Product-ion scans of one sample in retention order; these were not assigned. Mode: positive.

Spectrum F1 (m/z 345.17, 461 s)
105.070 6
107.086 6
119.086 8
185.132 6
197.133 6
200.082 8
267.138 6
271.168 5
281.153 9
285.149 6
299.164 15
327.159 20
327.196 7
345.168 100

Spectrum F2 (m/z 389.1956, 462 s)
95.086 9
105.070 8
109.065 8
109.101 9
121.102 8
145.101 9
171.117 8
283.170 9
325.180 13
329.175 8
343.191 12
353.175 9
371.186 27
389.195 100

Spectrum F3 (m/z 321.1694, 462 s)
107.086 18
119.086 17
121.101 17
133.101 17
157.102 18
173.133 19
215.143 25
243.139 17
257.154 40
261.149 20
275.164 30
285.149 34
303.159 54
321.169 100

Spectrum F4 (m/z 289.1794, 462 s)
109.065 20
119.086 25
143.086 18
145.101 21
157.102 19
159.117 30
171.117 21
185.133 20
187.112 42
229.159 33
243.138 25
243.175 23
271.169 60
289.179 100

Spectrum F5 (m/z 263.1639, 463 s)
107.086 13
119.086 17
133.101 16
145.101 17
147.081 12
159.117 13
161.097 15
179.106 11
203.107 12
203.143 20
217.123 12
245.115 12
245.153 31
263.164 100

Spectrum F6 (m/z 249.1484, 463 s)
95.049 14
107.086 16
119.086 22
137.060 23
151.076 18
161.096 18
161.133 15
185.133 21
189.092 21
189.128 30
203.105 15
203.143 26
231.139 46
249.148 100

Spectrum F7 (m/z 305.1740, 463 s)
135.081 23
159.117 18
161.097 16
163.075 55
171.117 14
187.112 18
203.107 19
205.123 59
221.118 29
241.158 19
245.154 24
259.169 38
287.164 44
305.174 100

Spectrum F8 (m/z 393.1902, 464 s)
95.086 28
107.085 25
109.065 24
119.086 24
121.101 25
133.101 23
159.117 26
171.117 24
287.164 23
319.153 31
329.174 31
357.170 26
375.180 31
393.190 100

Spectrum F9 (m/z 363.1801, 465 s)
95.086 19
107.086 19
121.101 17
159.117 18
171.117 18
271.169 28
285.149 18
299.164 39
303.159 20
317.175 39
327.158 23
345.172 57
345.209 17
363.179 100

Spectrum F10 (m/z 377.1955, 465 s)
81.070 16
95.086 16
107.086 20
119.086 16
121.101 20
133.101 19
171.117 16
285.186 15
313.180 31
331.191 24
341.175 20
359.148 16
359.186 49
377.198 100

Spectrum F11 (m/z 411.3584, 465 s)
81.070 26
95.086 28
105.070 10
107.086 12
109.101 18
121.101 16
135.117 13
149.133 9
239.212 42
322.311 10
363.337 10
375.337 39
393.348 100
411.358 86

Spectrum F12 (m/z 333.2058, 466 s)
107.086 5
109.101 100
135.081 14
163.076 12
333.206 8

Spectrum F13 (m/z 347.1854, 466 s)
107.086 14
145.101 16
157.102 11
159.117 11
171.117 15
185.133 13
241.159 11
269.154 12
283.169 27
287.164 12
301.180 21
311.164 14
329.174 43
347.184 100

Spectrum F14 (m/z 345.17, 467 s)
81.070 5
109.065 5
119.086 6
133.101 5
159.117 6
161.096 5
183.117 5
239.144 6
253.160 4
281.154 8
299.164 10
327.159 15
327.196 6
345.168 100

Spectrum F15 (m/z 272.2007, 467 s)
134.097 26
158.096 12
160.076 3
174.128 22
198.128 4
214.159 14
216.139 54
231.136 3
272.201 100

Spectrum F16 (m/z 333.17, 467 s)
107.086 6
109.101 100
127.112 4
135.081 15
163.075 14
287.164 4
315.158 5
315.196 8
333.168 14

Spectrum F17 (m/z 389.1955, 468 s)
95.086 8
105.070 8
107.086 9
121.102 8
133.101 7
145.101 10
159.117 5
311.165 8
325.180 11
343.192 4
353.176 13
371.185 23
371.222 5
389.195 100

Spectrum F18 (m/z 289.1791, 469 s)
95.049 24
109.065 53
109.101 14
149.096 14
151.076 100
173.096 9
175.075 10
185.133 9
187.112 12
213.128 38
229.158 7
233.117 10
271.170 16
289.180 39

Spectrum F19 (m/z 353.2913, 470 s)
81.070 5
109.101 8
121.101 5
150.128 13
151.112 5
168.139 10
207.138 5
210.160 26
289.180 6
293.260 8
294.242 8
335.185 8
336.265 11
353.291 100

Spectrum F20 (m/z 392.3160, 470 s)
95.085 12
109.101 12
121.101 12
135.117 15
147.117 14
149.024 23
149.133 12
150.027 13
161.133 14
215.179 14
247.169 12
357.279 74
374.306 100
392.314 28

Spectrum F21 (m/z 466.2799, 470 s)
84.044 10
102.055 15
124.076 8
142.086 9
222.149 6
234.149 10
448.270 100
466.280 85

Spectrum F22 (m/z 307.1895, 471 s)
95.086 22
109.065 14
109.101 16
145.102 12
155.071 14
159.117 13
189.128 15
231.138 18
249.148 20
261.112 12
271.169 18
289.143 12
289.180 55
307.190 100

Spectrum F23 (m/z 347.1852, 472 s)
105.070 10
119.086 11
135.081 9
145.101 9
157.101 11
171.116 10
185.133 9
283.169 23
287.163 9
297.123 10
301.180 22
311.163 16
329.174 36
347.183 100

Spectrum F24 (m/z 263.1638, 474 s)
105.070 5
119.086 8
133.101 8
135.080 6
147.081 12
157.101 6
159.117 6
161.096 11
185.133 5
189.091 9
203.143 8
207.102 9
245.154 10
263.164 100

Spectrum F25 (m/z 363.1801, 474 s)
95.086 17
107.086 21
119.086 21
121.101 20
133.101 17
211.149 18
271.169 24
281.155 22
299.164 34
317.174 24
327.159 31
345.169 38
345.207 20
363.178 100

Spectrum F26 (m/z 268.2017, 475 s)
83.049 42
142.098 36
186.160 100
268.202 16

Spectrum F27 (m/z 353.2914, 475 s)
93.070 7
107.086 6
152.144 22
170.154 16
212.176 33
271.170 7
279.181 11
289.179 8
293.258 11
294.243 12
317.175 8
335.185 10
336.264 15
353.292 100

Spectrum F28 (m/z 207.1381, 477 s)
81.070 5
85.029 100
119.086 5
123.117 70
147.117 6
165.128 4
189.127 5
207.138 12

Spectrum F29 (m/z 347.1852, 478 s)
93.070 10
107.086 9
135.081 10
161.097 10
171.117 9
241.159 9
255.174 11
269.154 10
283.169 20
291.122 11
301.180 21
311.164 17
329.174 31
347.184 100

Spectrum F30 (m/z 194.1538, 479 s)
107.049 2
135.044 23
166.159 1
194.154 100

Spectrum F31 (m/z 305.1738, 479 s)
107.086 16
109.065 18
145.101 15
151.075 14
159.117 14
161.096 17
171.117 15
227.143 15
241.159 19
245.153 26
259.169 25
269.153 17
287.164 44
305.173 100

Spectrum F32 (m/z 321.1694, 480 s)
95.086 20
107.086 24
133.102 20
159.117 30
173.133 21
229.159 19
243.138 22
257.153 41
261.148 26
275.164 34
285.149 27
303.159 46
303.195 25
321.168 100

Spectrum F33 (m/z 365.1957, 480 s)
121.101 19
125.060 25
139.075 23
147.117 30
217.122 22
255.174 28
273.185 50
283.169 32
291.194 33
301.179 66
319.190 44
329.174 41
347.186 100
365.197 52

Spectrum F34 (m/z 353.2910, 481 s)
107.085 15
109.065 14
119.086 16
123.080 15
151.075 29
155.070 15
189.128 14
207.138 45
210.160 21
289.180 15
294.242 14
317.174 14
335.186 15
353.291 100

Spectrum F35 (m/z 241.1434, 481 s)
107.086 34
119.086 18
121.101 100
123.080 17
125.096 38
135.117 94
145.101 21
159.117 16
163.112 50
177.128 21
181.122 33
205.122 51
223.133 39
241.142 53

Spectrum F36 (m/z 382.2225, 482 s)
139.075 7
147.117 7
161.133 5
195.137 7
217.123 5
255.174 6
273.185 17
283.169 9
291.195 17
301.180 24
319.190 17
329.175 6
347.186 100
365.197 52

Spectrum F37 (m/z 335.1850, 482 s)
95.086 20
107.086 23
109.101 25
119.086 23
135.081 19
145.101 22
159.117 21
171.117 21
175.112 20
271.169 41
289.180 33
299.164 36
317.175 52
335.184 100

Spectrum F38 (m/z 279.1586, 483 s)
105.070 23
107.086 27
119.086 21
123.080 23
145.101 75
173.097 34
173.133 21
191.106 26
197.132 19
215.143 44
219.139 23
233.154 33
261.149 60
279.157 100

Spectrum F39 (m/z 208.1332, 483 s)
84.960 66
102.970 18
120.981 11
125.986 8
143.997 27
162.008 3
165.078 3
208.133 100

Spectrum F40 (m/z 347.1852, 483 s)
107.086 7
131.086 5
145.102 6
157.102 5
171.117 7
193.086 7
255.174 5
269.154 6
283.169 14
287.164 6
301.180 16
311.164 10
329.175 24
347.184 100

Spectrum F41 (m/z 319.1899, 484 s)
95.086 26
107.086 30
119.086 32
133.102 28
157.101 29
171.117 26
185.134 28
255.174 31
273.149 35
273.182 33
283.169 34
301.143 30
301.179 53
319.190 100

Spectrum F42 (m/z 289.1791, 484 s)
109.065 17
119.086 16
133.101 16
157.101 14
159.117 29
171.117 21
173.096 15
187.111 21
229.159 16
243.136 19
243.174 32
271.132 18
271.169 35
289.179 100

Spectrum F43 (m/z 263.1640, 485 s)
105.070 4
119.086 8
133.101 7
135.081 4
147.081 11
157.101 4
159.117 5
161.096 11
185.132 4
189.091 8
203.143 9
207.102 9
245.154 9
263.164 100

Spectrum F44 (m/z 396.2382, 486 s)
83.049 100
95.049 16
95.085 18
107.086 14
115.075 11
121.102 13
123.081 14
139.112 14
140.106 9
163.112 12
165.091 32
179.143 30
378.230 11
396.237 13

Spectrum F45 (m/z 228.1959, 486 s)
81.070 41
83.086 36
93.070 16
95.086 100
97.101 29
109.101 74
119.086 24
133.101 27
137.097 11
147.117 15
151.148 12
175.148 75
193.159 31
228.197 12

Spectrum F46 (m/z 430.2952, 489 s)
81.034 12
81.070 9
93.070 16
95.049 16
96.081 93
107.086 11
109.065 17
109.101 8
112.076 88
119.086 9
121.065 11
121.101 9
124.076 9
430.295 100

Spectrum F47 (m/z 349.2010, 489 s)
95.086 25
105.070 24
107.086 26
119.086 27
133.101 22
145.102 27
171.117 23
271.170 24
285.185 38
303.195 23
313.179 39
331.154 27
331.190 59
349.201 100

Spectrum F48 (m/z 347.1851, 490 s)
81.070 9
107.086 11
121.101 11
159.117 9
171.117 13
183.117 10
241.159 11
255.174 12
283.169 24
287.164 12
301.179 27
311.164 19
329.174 36
347.184 100

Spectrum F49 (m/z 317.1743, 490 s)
107.086 14
119.086 14
133.101 14
157.101 13
171.117 17
183.117 15
211.148 16
225.164 14
253.159 21
257.154 21
271.169 41
299.164 48
299.201 13
317.174 100

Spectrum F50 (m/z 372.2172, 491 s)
107.086 1
199.149 4
252.103 1
254.117 1
268.134 1
270.113 2
308.203 3
318.187 2
326.214 4
331.154 1
331.189 1
336.196 11
354.207 18
372.219 100

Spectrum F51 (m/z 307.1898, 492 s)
95.086 18
97.065 29
109.065 12
113.096 55
121.101 11
145.101 13
155.107 100
161.133 11
229.160 11
243.175 10
261.186 12
271.169 14
289.180 29
307.190 27

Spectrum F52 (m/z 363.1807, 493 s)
107.086 18
145.102 18
147.117 20
161.097 21
253.159 20
271.169 33
299.164 66
299.201 19
303.898 21
317.175 91
327.159 20
345.169 58
345.207 22
363.179 100

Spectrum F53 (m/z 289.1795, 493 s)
85.029 20
133.102 22
145.102 24
151.076 40
159.117 16
171.117 19
173.096 15
187.112 17
229.159 30
243.138 20
243.174 17
271.133 20
271.169 81
289.179 100

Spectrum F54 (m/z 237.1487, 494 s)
83.049 22
83.086 22
107.086 25
121.101 21
149.133 31
159.117 28
161.096 19
173.133 24
177.128 31
179.107 54
191.143 20
195.138 45
219.138 29
237.148 100

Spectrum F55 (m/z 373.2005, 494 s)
95.086 9
107.086 5
119.086 8
121.102 5
145.102 8
147.081 5
157.102 8
171.118 5
309.186 8
327.159 5
327.196 13
355.152 8
355.191 20
373.201 100

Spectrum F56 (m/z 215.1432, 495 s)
95.049 12
105.070 5
119.086 12
131.086 7
145.101 21
157.101 10
159.081 16
169.101 5
173.096 10
173.133 8
182.109 13
187.148 10
197.133 27
215.144 100

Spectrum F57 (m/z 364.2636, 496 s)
107.086 2
108.081 2
132.081 2
134.097 15
146.097 5
186.128 2
198.128 3
200.143 14
214.159 2
215.167 2
242.152 2
329.175 2
346.253 2
364.264 100

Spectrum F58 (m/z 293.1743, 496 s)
83.049 6
93.070 5
107.086 7
111.044 13
121.101 10
145.101 6
149.096 100
157.102 7
173.133 5
175.112 5
197.133 8
215.144 23
233.154 9
293.174 7

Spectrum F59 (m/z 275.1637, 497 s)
145.101 5
159.081 8
197.133 9
215.143 100
275.164 10

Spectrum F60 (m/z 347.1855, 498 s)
107.086 10
119.086 11
135.080 10
157.101 13
159.117 10
173.096 10
241.158 11
269.154 12
283.170 21
287.163 15
301.179 20
311.163 20
329.174 38
347.184 100

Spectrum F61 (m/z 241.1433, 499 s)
107.086 31
119.086 20
121.101 100
123.081 16
125.096 40
135.117 90
145.101 16
159.117 15
163.112 44
177.128 28
181.122 35
205.122 46
223.133 42
241.143 56

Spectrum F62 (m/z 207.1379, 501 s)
85.029 18
105.070 6
107.086 7
109.101 9
119.086 9
121.101 6
123.117 14
147.117 14
149.096 9
151.076 10
165.127 7
171.117 6
189.127 10
207.138 100

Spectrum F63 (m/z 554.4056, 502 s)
95.086 5
110.096 3
156.102 9
238.180 7
266.212 2
294.206 5
312.217 10
444.348 7
462.358 7
480.367 5
500.373 5
518.384 17
536.395 21
554.406 100

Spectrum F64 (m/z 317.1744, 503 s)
81.070 12
107.086 10
145.101 13
157.102 13
171.117 10
193.123 16
211.149 11
235.133 15
253.159 10
257.154 11
271.169 34
299.163 22
299.200 14
317.174 100

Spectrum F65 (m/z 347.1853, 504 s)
81.070 8
93.070 9
107.086 10
109.101 10
157.101 9
171.117 9
255.174 9
269.153 10
283.171 16
287.164 9
301.180 19
311.164 12
329.174 25
347.184 100

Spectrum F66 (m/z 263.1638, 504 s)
119.086 20
121.101 14
145.101 11
159.117 15
161.096 17
175.112 12
179.106 14
199.148 11
203.143 12
217.123 12
217.159 16
245.118 12
245.153 22
263.164 100

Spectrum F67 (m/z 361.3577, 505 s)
81.070 68
84.081 7
86.097 5
93.070 4
95.086 19
121.101 8
127.039 5
137.133 11
138.128 4
140.143 25
157.170 14
290.284 13
344.332 6
361.358 100

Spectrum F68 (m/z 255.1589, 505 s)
95.086 4
109.101 16
125.096 4
137.096 6
139.075 10
149.133 12
151.148 10
167.143 8
195.138 100
255.159 9

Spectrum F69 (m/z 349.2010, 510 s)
107.086 29
109.101 23
119.086 33
133.101 22
161.096 21
171.117 22
175.112 20
225.165 21
271.169 30
285.185 50
303.195 28
313.180 49
331.191 65
349.200 100

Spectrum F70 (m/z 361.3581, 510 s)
79.054 5
81.070 85
84.081 7
86.097 5
95.086 20
109.101 5
121.101 9
137.133 12
138.128 5
140.143 25
157.170 17
290.284 13
344.331 5
361.358 100

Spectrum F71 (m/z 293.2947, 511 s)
81.070 62
84.081 8
95.086 37
109.101 7
119.086 7
140.144 20
157.170 7
159.117 9
222.222 24
233.115 14
247.169 8
275.164 10
276.269 11
293.295 100

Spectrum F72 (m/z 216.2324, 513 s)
83.086 15
97.101 11
198.222 100
216.232 8

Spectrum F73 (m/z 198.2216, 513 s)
83.086 17
85.101 1
97.101 11
111.117 3
126.956 1
198.222 100

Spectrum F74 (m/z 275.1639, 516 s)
145.101 4
159.081 8
197.133 6
215.143 100
275.163 10

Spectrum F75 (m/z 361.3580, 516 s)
81.070 74
84.081 8
86.097 5
95.086 19
107.086 4
109.101 6
121.101 7
137.133 11
140.144 25
149.133 5
157.170 15
290.284 14
344.332 6
361.358 100

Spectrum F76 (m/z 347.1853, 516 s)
107.086 13
119.086 14
145.101 14
157.102 16
159.117 17
241.160 13
255.175 13
269.154 15
283.169 17
287.164 16
301.180 26
311.166 23
329.174 43
347.185 100

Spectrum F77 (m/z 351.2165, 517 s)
95.086 7
107.086 8
109.101 8
119.086 7
121.102 8
159.117 7
161.097 7
175.112 9
217.123 7
235.133 100
287.165 8
333.170 12
333.203 5
351.216 26

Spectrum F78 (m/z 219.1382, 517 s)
117.070 5
121.065 6
131.086 7
135.044 5
135.080 11
149.096 5
159.117 7
163.076 16
164.083 25
173.132 10
177.091 100
191.107 8
201.128 10
219.138 67

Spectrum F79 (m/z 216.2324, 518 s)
83.086 13
97.101 10
198.222 100
216.232 8

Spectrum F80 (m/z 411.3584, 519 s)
81.070 9
95.086 10
109.101 8
186.185 14
239.212 100
257.222 14
375.337 12
393.348 27
411.358 37

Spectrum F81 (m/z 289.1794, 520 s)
85.029 22
109.065 16
133.101 34
145.101 24
151.076 71
159.117 16
171.116 24
187.148 22
229.121 32
229.159 16
243.175 17
256.962 27
271.169 100
289.179 92

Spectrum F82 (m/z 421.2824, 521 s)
79.054 4
91.054 5
93.070 6
94.065 34
95.086 7
105.070 5
107.086 4
119.085 8
121.101 5
133.101 6
142.027 10
245.227 5
262.253 100
280.262 9

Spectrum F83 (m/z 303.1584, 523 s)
83.086 8
107.086 9
161.060 8
161.096 9
175.111 9
201.091 17
202.099 20
203.107 34
227.107 17
243.138 13
245.117 71
261.148 23
285.148 8
303.159 100

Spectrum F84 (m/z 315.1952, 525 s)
95.085 3
107.085 3
119.085 3
121.101 3
131.085 3
133.101 3
145.101 3
159.117 5
251.179 4
269.189 3
279.173 3
297.149 3
297.184 24
315.194 100

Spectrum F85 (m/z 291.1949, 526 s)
97.065 26
107.086 24
111.080 26
121.101 20
149.096 23
173.132 27
175.112 20
177.091 44
215.143 45
217.122 22
233.153 28
273.149 22
273.185 87
291.195 100

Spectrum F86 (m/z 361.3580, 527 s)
81.070 69
84.081 6
93.070 6
95.086 20
107.086 8
109.101 7
121.101 10
137.133 9
140.143 26
157.170 19
290.284 10
343.191 9
344.331 7
361.358 100

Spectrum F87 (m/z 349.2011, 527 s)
95.086 25
97.065 25
105.070 24
107.086 25
126.022 31
135.080 23
155.107 54
159.117 23
271.169 24
285.184 43
303.193 35
313.181 41
331.190 67
349.199 100

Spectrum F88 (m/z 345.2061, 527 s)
105.070 7
107.085 9
121.101 5
137.060 12
157.101 7
159.117 8
161.096 10
187.112 8
205.122 4
257.117 10
299.163 4
327.160 9
327.195 16
345.206 100

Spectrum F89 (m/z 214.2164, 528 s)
81.070 15
83.086 8
95.086 20
97.101 7
109.101 9
123.117 3
137.132 1
196.206 5
214.217 100

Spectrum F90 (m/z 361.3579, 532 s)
81.070 77
93.070 6
95.086 25
107.086 10
109.101 11
121.101 6
140.143 25
157.171 12
290.284 12
297.185 6
315.196 10
343.155 8
343.191 13
361.358 100

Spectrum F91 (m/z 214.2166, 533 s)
81.070 13
83.086 8
95.086 18
97.101 5
109.101 9
123.117 3
149.941 2
196.206 4
214.217 100

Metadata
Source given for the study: environmental samples
Instrument: Q Exactive
Sample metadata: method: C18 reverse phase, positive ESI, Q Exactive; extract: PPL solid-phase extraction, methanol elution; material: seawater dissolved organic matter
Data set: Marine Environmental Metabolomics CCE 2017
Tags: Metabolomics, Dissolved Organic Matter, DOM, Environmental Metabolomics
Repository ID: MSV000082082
